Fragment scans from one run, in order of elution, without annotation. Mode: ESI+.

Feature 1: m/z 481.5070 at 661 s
strong (>30%): 270.3151 481.5061
medium (5-30%): 99.0852 186.2226 195.1012 214.2520 242.2855 282.2757 337.1272
weak (<5%): 121.1043 147.1179 154.0587 168.0694 187.2245 215.2652 221.1194 225.2309 271.3166 277.1432 293.0887 339.2861 366.2087 424.1992

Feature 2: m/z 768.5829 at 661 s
strong (>30%): 184.0737
medium (5-30%): 120.9650 164.0085 563.5321 625.5070 627.5357 629.4870 629.5504 709.5101 710.5063 768.5735
weak (<5%): 146.9830 185.1906 195.0014 198.0524 327.1372 330.2760 339.2843 340.2900 341.3025 361.2739 488.2193 565.5339 577.5137 605.5547 626.5222 628.5364 630.4924 631.5683 707.5023 723.5267 725.4838 727.4695 728.4745 766.5538 766.5802

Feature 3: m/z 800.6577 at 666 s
strong (>30%): 184.0724
medium (5-30%): 164.0089 185.0737 195.0020 621.4866 745.4706 760.5642 797.6188 798.5422 798.6476
weak (<5%): 97.0669 120.9647 135.0637 139.0752 141.1598 145.9919 148.1234 181.1031 239.1321 337.2723 376.2752 385.2613 442.2154 444.3511 480.4053 528.3247 654.7421 658.5056 679.5480 709.5212 755.4903 757.5159 796.5548 796.6122 797.5304 800.6681

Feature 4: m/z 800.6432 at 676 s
strong (>30%): 184.0746
medium (5-30%): 164.0106 186.0799 195.0009 487.2209 621.4828 797.5177 798.6336
weak (<5%): 104.1123 105.0717 120.9664 163.1452 171.0937 219.0282 238.1220 279.9655 283.2644 305.2022 335.1923 350.2599 409.1970 425.2189 469.2755 497.1600 604.5208 641.5053 660.5431 661.5228 681.4648 737.5464 738.5427 745.4837 747.5104 797.0703 797.6345 798.5275

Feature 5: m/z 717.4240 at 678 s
strong (>30%): 184.0739 497.2766 577.5186
medium (5-30%): 194.1658 441.2231 498.2809 499.2876 578.5172 717.4238
weak (<5%): 121.1061 137.1694 163.1679 165.0891 165.1694 185.0750 193.1561 243.1380 285.0174 293.2816 293.3173 308.2941 309.3026 312.2517 325.3349 337.2686 338.2747 339.2849 340.2949 393.2007 421.2378 422.2383 499.3280 511.2584 575.5347 578.5523 715.5904

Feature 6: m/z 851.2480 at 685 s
strong (>30%): 355.0676 356.0656 371.0972 373.0910 445.1157
medium (5-30%): 149.0465 184.0720 223.0627 224.0602 225.0585 280.7813 282.0438 285.0096 297.0816 299.0638 300.0655 301.0578 342.0279 356.1133 357.0818 359.0158 359.0425 360.0459 361.0252 371.1830 372.0974 374.0982 418.9954 429.0858 430.0825 431.0780 432.1259 446.1214 447.1158 784.5983 789.5850

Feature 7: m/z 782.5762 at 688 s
strong (>30%): 184.0729
medium (5-30%): 146.9832 185.0808 337.2746 361.2765 389.3032 390.3117 782.5645
weak (<5%): 83.0847 86.0981 97.0658 107.0911 125.0077 155.0114 165.0187 183.0701 185.1637 207.9962 307.3000 340.2886 359.3309 361.3507 362.2980 392.2910 443.3969 446.3521 447.3359 469.2719 595.3141 599.5138 648.5207 723.4880 723.5285 725.5226 735.5297 780.6351

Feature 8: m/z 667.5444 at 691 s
strong (>30%): 667.5490
medium (5-30%): 124.1202 137.0592 281.1247 283.2656 284.2621 295.1551 327.1810 336.1978 339.3107 365.2201 496.2607 497.2740 604.3804 665.5411

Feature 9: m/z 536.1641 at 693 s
strong (>30%): 149.0453 167.0556 281.0543 282.2776 299.0621 300.0635 344.9773
medium (5-30%): 81.0711 133.1039 145.1087 147.0679 221.0876 223.0661 225.0442 225.1185 226.0462 239.0977 265.2648 269.1329 280.2574 281.0946 281.3002 283.0421 283.2885 291.1295 299.3052 301.0608 303.0171 325.9868 326.9624 341.0211 343.0024 359.0284 360.0226 415.0344 417.0321

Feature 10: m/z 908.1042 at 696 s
strong (>30%): 283.2640 311.2932 905.6364 906.1150 908.0971
medium (5-30%): 133.0866 221.1361 284.2736 313.1719 313.2999 327.2926 385.1873 483.3632 485.3644 510.3784 706.4824 896.6343 897.6059 904.6505 905.1169 905.8975 906.4530

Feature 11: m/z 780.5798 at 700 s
strong (>30%): 184.0717 337.2661
medium (5-30%): 110.1047 124.9998 146.9773 161.0842 164.0072 193.1926 221.1486 237.2719 265.2382 297.2570 305.1320 305.2832 330.2779 359.0633 361.2823 361.3432 363.2836 388.2861 389.2983 390.3099 392.2929 466.3200 575.5039 599.4992 621.5624 639.5762 723.4847 724.4879 734.5118 735.5316 778.5822 780.5715
weak (<5%): 598.4971 725.5086

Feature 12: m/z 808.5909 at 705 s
strong (>30%): 184.0735 361.2759
medium (5-30%): 121.0999 146.9812 185.0789 203.1757 207.9979 330.3245 343.3022 344.3421 362.2697 387.3047 389.3105 390.2984 472.3516 625.5090 668.6142 669.4106 669.6169 672.6270 749.4949 751.5138 796.6058 808.5874
weak (<5%): 120.9649 186.1375 204.0959 217.1671 280.1721 335.3246 412.2840 457.4743 603.5385 605.5484 621.4810 626.5454

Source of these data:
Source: Homo sapiens
Mass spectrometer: maXis
Preparation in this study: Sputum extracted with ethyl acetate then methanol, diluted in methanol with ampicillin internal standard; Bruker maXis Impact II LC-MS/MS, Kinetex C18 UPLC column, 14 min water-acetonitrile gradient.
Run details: method: Bruker maXis Impact II, C18 reversed-phase LC-MS/MS; material: sputum; clinical group: cystic fibrosis; extract: ethyl acetate and methanol
Dataset: Longitudinal CF Sputum Samples
Tags: Cystic Fibrosis
